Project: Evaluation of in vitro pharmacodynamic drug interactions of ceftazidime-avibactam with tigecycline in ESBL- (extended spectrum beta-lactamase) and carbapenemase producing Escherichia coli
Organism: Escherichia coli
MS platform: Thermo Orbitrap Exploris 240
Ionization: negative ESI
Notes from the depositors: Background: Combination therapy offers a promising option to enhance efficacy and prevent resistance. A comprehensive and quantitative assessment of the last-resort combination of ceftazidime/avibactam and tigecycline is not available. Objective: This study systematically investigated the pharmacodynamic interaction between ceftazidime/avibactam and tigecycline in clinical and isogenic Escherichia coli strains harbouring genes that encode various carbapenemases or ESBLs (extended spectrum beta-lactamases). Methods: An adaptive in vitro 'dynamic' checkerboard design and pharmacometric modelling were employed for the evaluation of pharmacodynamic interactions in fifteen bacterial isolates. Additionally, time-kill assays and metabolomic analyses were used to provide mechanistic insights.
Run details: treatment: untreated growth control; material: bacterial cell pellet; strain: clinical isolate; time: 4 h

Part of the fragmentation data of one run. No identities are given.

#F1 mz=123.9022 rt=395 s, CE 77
tall, 50-100%: 123.9022
short, 0-15%: 104.3042,65.4598,75.4729,46.1982,64.8706

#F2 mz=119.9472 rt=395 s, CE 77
tall, 50-100%: 61.9885
short, 0-15%: 95.0240,67.0836

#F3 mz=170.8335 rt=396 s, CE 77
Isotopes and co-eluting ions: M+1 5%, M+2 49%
tall, 50-100%: 170.8336
short, 0-15%: 102.8674

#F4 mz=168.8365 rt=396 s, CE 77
tall, 50-100%: 168.8365
short, 0-15%: 94.0004,41.8041,139.2109

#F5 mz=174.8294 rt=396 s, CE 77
tall, 50-100%: 174.8286
short, 0-15%: 145.4534,92.0272,89.3721

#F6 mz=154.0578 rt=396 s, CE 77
tall, 50-100%: 47.9995

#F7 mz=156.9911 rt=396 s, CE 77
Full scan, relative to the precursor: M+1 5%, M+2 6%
tall, 50-100%: 59.0139
short, 0-15%: 106.2434,154.4821,91.4151,41.7509,41.3019

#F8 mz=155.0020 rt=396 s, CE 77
tall, 50-100%: 100.5989,75.6617,87.7740,42.7470

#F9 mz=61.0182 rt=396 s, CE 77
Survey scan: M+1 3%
tall, 50-100%: 61.0182

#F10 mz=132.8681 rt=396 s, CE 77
tall, 50-100%: 132.8681
short, 0-15%: 43.8386,65.4267

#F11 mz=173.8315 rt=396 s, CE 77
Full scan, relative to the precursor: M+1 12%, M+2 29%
tall, 50-100%: 173.8318
medium, 15-50%: 61.9886,115.9027,81.0069

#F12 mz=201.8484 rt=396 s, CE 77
tall, 50-100%: 61.9885
medium, 15-50%: 59.0139
short, 0-15%: 45.9935,90.4483,110.1739,98.7325,47.7510
